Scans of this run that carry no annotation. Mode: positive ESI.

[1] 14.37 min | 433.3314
++++ above 50% of base peak	127.122, 141.102, 275.083, 289.113, 416.294
+++ 20-50%	293.227, 307.168, 415.385
++ 5-20%	149.093, 167.023, 303.303, 321.128, 373.144, 389.381, 398.383
+ below 5%	273.195, 279.236, 287.343, 318.813, 333.345, 351.152, 356.294, 358.340, 375.306, 376.971, 387.366, 397.441, 424.775

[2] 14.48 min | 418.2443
++++ above 50% of base peak	360.839
++ 5-20%	149.024
+ below 5%	95.086, 97.064, 106.885, 109.101, 123.081, 123.117, 140.184, 153.055, 243.949, 263.901, 307.108, 335.828, 337.763, 401.299

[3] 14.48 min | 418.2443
++++ above 50% of base peak	127.038, 275.068, 401.276
+++ 20-50%	148.952, 293.238, 363.193, 402.198
++ 5-20%	85.099, 113.030, 123.072, 249.033, 261.160, 271.237, 279.109, 289.117, 307.345, 319.198, 321.339, 331.290, 359.218, 360.968, 373.354, 375.297, 383.370, 384.268, 391.320
+ below 5%	275.756, 305.283

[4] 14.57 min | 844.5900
++++ above 50% of base peak	714.366, 724.499, 784.504, 785.645, 826.437, 827.599
+++ 20-50%	468.297, 502.551, 520.468, 694.888, 720.714, 728.359, 731.576, 759.377, 786.705, 802.277, 809.630, 835.751
++ 5-20%	253.991, 311.384, 426.393, 638.378, 653.521, 656.394, 698.485, 712.613, 755.446, 808.388

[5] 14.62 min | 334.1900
++++ above 50% of base peak	316.213, 317.262
+++ 20-50%	97.133, 99.095, 101.122, 113.086, 115.086, 149.124, 157.132, 169.137, 171.140, 215.148, 274.147, 299.245
++ 5-20%	109.091, 111.085, 127.076, 129.094, 131.106, 139.166, 141.005, 155.121, 164.097, 167.151, 183.185, 186.997, 204.080, 306.306

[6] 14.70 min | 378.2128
++++ above 50% of base peak	97.046, 99.037, 360.227, 361.238
+++ 20-50%	113.051, 115.134, 123.093, 141.170, 157.035, 248.161, 318.155
++ 5-20%	85.117, 109.103, 117.132, 125.123, 131.105, 137.152, 139.130, 142.121, 155.111, 159.055, 174.007, 196.202, 231.205, 290.210, 320.095, 327.184, 343.216

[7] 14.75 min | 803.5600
++++ above 50% of base peak	184.074
++ 5-20%	185.077, 500.444, 624.435, 683.513
+ below 5%	97.904, 100.915, 123.042, 124.934, 181.082, 195.098, 219.174, 220.178, 304.073, 358.359, 451.023, 460.405, 632.832, 693.817, 776.790, 779.880

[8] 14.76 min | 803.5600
++++ above 50% of base peak	219.133, 220.121, 785.527, 786.497
+++ 20-50%	673.487, 683.524, 743.332
++ 5-20%	184.057, 203.121, 221.056, 367.237, 413.199, 557.376, 571.260, 573.311, 615.382, 703.405, 721.478, 729.546, 730.501, 744.156, 745.365, 767.370, 768.656
+ below 5%	457.220, 485.223, 687.500, 715.401

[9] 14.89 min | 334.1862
++++ above 50% of base peak	316.253, 317.189
+++ 20-50%	97.062, 101.069, 115.122, 157.196, 171.065, 299.100
++ 5-20%	99.125, 109.138, 111.116, 113.152, 123.149, 131.140, 139.028, 149.038, 155.076, 165.184, 167.121, 169.133, 203.087, 204.172, 215.057, 239.214, 271.005, 274.253, 276.236, 298.183

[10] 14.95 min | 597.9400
++++ above 50% of base peak	537.751, 581.450
+++ 20-50%	467.259, 579.539, 580.499
++ 5-20%	255.199, 293.196, 311.280, 323.268, 351.229, 365.236, 367.297, 381.244, 395.264, 409.283, 465.301, 468.365, 483.347, 509.281, 521.380, 523.297, 538.396, 539.325, 540.320, 551.362, 553.416, 562.690, 563.506

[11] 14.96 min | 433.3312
++++ above 50% of base peak	127.057, 141.119, 275.077, 289.085
+++ 20-50%	307.244, 415.371, 416.221
++ 5-20%	99.073, 149.033, 293.214, 319.248, 320.947, 373.159, 387.281, 397.298, 414.734
+ below 5%	113.150, 165.134, 167.061, 273.206, 303.245, 313.345, 333.221, 345.317, 375.158, 377.167, 389.161, 398.348

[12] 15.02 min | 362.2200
++++ above 50% of base peak	345.190
+++ 20-50%	344.372
++ 5-20%	95.071, 97.108, 99.126, 101.117, 111.072, 113.107, 115.132, 123.116, 141.154, 157.139, 181.231, 215.258, 302.038, 304.996, 327.227, 343.380
+ below 5%	121.053, 153.182, 171.206, 207.224, 299.081, 303.335, 307.222, 317.200, 318.724, 320.333

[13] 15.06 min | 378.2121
++++ above 50% of base peak	99.097, 115.147, 248.136, 360.196, 361.276
+++ 20-50%	97.052, 111.107, 123.143, 141.145, 157.120, 318.234, 343.184
++ 5-20%	95.133, 125.068, 131.036, 137.173, 142.057, 155.126, 159.092, 179.207, 231.174, 236.077, 266.131, 287.128, 290.152, 319.268, 337.030, 342.368

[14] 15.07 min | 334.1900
++++ above 50% of base peak	316.246, 317.285
+++ 20-50%	97.115, 99.108, 113.064, 115.140, 149.061, 157.044, 171.158, 215.122, 298.898
++ 5-20%	109.079, 123.025, 131.057, 161.200, 167.185, 169.164, 183.084, 193.960, 204.211, 218.181, 224.920, 229.108, 257.249, 267.286, 274.105, 288.269, 290.156

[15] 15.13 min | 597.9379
++++ above 50% of base peak	581.467
+++ 20-50%	537.955, 579.400, 580.477
++ 5-20%	237.209, 251.168, 267.267, 281.114, 295.141, 307.228, 311.249, 325.143, 337.283, 351.148, 353.309, 365.294, 381.253, 467.316, 468.316, 509.329, 510.305, 524.480, 537.313, 539.379, 540.292, 553.608, 561.415, 586.357

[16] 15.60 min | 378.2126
++++ above 50% of base peak	115.139, 360.257, 361.254, 369.389
+++ 20-50%	97.128, 99.032, 111.114, 113.042, 123.116, 141.129, 157.044, 248.185, 318.314, 342.985
++ 5-20%	125.113, 127.025, 137.096, 159.103, 171.147, 179.126, 195.154, 237.115, 265.239, 301.371, 315.038, 322.363, 332.291, 333.265

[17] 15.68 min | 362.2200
++++ above 50% of base peak	345.175
+++ 20-50%	99.059, 113.064, 344.293
++ 5-20%	101.052, 111.127, 115.121, 123.126, 157.133, 215.128, 232.212, 295.261, 302.345, 327.303
+ below 5%	95.101, 109.085, 125.153, 127.158, 135.168, 159.114, 181.104, 231.091, 270.277, 285.315, 287.095, 300.222, 319.066, 326.218

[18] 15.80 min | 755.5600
++++ above 50% of base peak	184.074
+++ 20-50%	570.547
++ 5-20%	185.077
+ below 5%	125.000, 225.222, 272.297, 299.257, 346.334, 359.328

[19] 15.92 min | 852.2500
++++ above 50% of base peak	817.208
++ 5-20%	355.093, 356.154, 357.095, 371.109, 373.169, 431.196, 445.212, 447.212, 503.234, 505.157, 579.209, 792.723, 793.724, 815.123, 816.072, 834.559
+ below 5%	281.155, 282.137, 283.118, 341.087, 429.135, 446.181, 519.090, 521.350, 791.751, 794.634, 801.251

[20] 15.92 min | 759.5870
++++ above 50% of base peak	184.073
++ 5-20%	123.041, 181.084, 185.078, 195.100, 221.085, 281.051, 576.501, 671.739
+ below 5%	197.079, 253.103, 356.077, 426.394, 429.340, 464.474, 641.438

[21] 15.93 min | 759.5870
++++ above 50% of base peak	629.421, 741.739
+++ 20-50%	184.150, 281.134, 282.160, 283.159, 429.374, 430.251, 502.976, 504.009, 574.728, 685.486, 697.482, 699.665, 700.613, 701.591, 724.543, 742.730
++ 5-20%	325.152, 415.228, 431.219, 457.209, 499.331, 515.328, 571.332, 573.556, 587.214, 671.488

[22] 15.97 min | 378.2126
++++ above 50% of base peak	99.086, 157.121, 248.130, 360.305, 361.176
+++ 20-50%	101.088, 111.077, 113.114, 123.060, 141.132, 318.268, 343.277
++ 5-20%	95.131, 109.142, 135.158, 139.088, 142.147, 153.179, 155.147, 231.037, 290.294, 311.289, 319.136, 320.284, 321.069, 340.288, 349.392, 370.216

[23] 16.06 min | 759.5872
++++ above 50% of base peak	184.073
++ 5-20%	111.980, 114.901, 185.078, 200.937, 205.199, 239.084, 281.053, 303.256, 311.811, 320.096, 415.026, 474.467, 492.480, 524.310, 541.687, 568.977, 638.767, 638.935, 640.438, 682.446, 700.462, 721.816

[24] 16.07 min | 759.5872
++++ above 50% of base peak	629.353, 699.666, 700.494, 701.451, 741.410, 742.582
+++ 20-50%	184.068, 281.068, 282.073, 430.199, 502.613, 503.469, 504.218, 505.147, 524.394, 608.188, 618.736, 619.784, 729.485, 730.397
++ 5-20%	283.029, 298.909, 343.237, 443.283, 621.739, 655.529, 685.551, 724.729

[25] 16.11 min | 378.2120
++++ above 50% of base peak	99.104, 360.292, 361.188
+++ 20-50%	101.095, 111.058, 113.062, 115.023, 141.178, 157.095, 248.195, 318.259
++ 5-20%	83.045, 137.081, 142.057, 155.114, 158.053, 159.144, 195.249, 208.243, 270.162, 288.308, 293.062, 320.254, 327.301, 332.297, 342.363, 343.296, 369.403

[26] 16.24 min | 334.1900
++++ above 50% of base peak	316.191, 317.220
+++ 20-50%	123.110, 157.161, 169.162, 215.207
++ 5-20%	99.091, 109.061, 111.147, 113.127, 115.143, 139.135, 141.146, 149.080, 167.174, 171.203, 187.158, 204.189, 257.251, 274.289, 276.124, 278.164, 283.261, 288.217, 292.103, 298.284, 299.245, 306.204

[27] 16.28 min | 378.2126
++++ above 50% of base peak	97.089, 99.045, 360.256, 361.161
+++ 20-50%	101.051, 111.091, 113.118, 115.120, 141.084, 157.107, 231.176, 248.113, 342.257, 343.229
++ 5-20%	109.137, 125.054, 137.066, 142.115, 155.131, 159.064, 171.103, 213.168, 221.156, 283.064, 290.149, 318.239, 320.258, 327.205

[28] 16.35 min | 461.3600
++++ above 50% of base peak	141.130, 155.088, 289.120, 303.182, 307.174, 461.361
+++ 20-50%	85.116, 99.099, 321.188, 429.396, 443.300
++ 5-20%	149.074, 288.052, 302.037, 401.246, 403.416, 444.322
+ below 5%	97.137, 123.061, 167.040, 195.139, 405.471, 411.745, 415.305, 419.384, 425.407, 426.340, 452.544

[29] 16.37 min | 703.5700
++++ above 50% of base peak	184.110
+++ 20-50%	185.067
++ 5-20%	186.090, 684.650, 685.611

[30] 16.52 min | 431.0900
++++ above 50% of base peak	343.016, 361.027
+++ 20-50%	149.045, 341.018, 342.019
++ 5-20%	147.066, 150.044, 151.042, 165.092, 311.295, 326.985, 359.029, 360.029
+ below 5%	148.064, 166.095, 167.055, 186.064, 225.044, 226.042, 227.041, 249.856, 312.298, 324.988, 325.986, 344.995, 361.251, 431.087

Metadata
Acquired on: LTQ Velos ETD
Method: LC-MS/MS lipidomics, positive mode
Run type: pooled QC
Data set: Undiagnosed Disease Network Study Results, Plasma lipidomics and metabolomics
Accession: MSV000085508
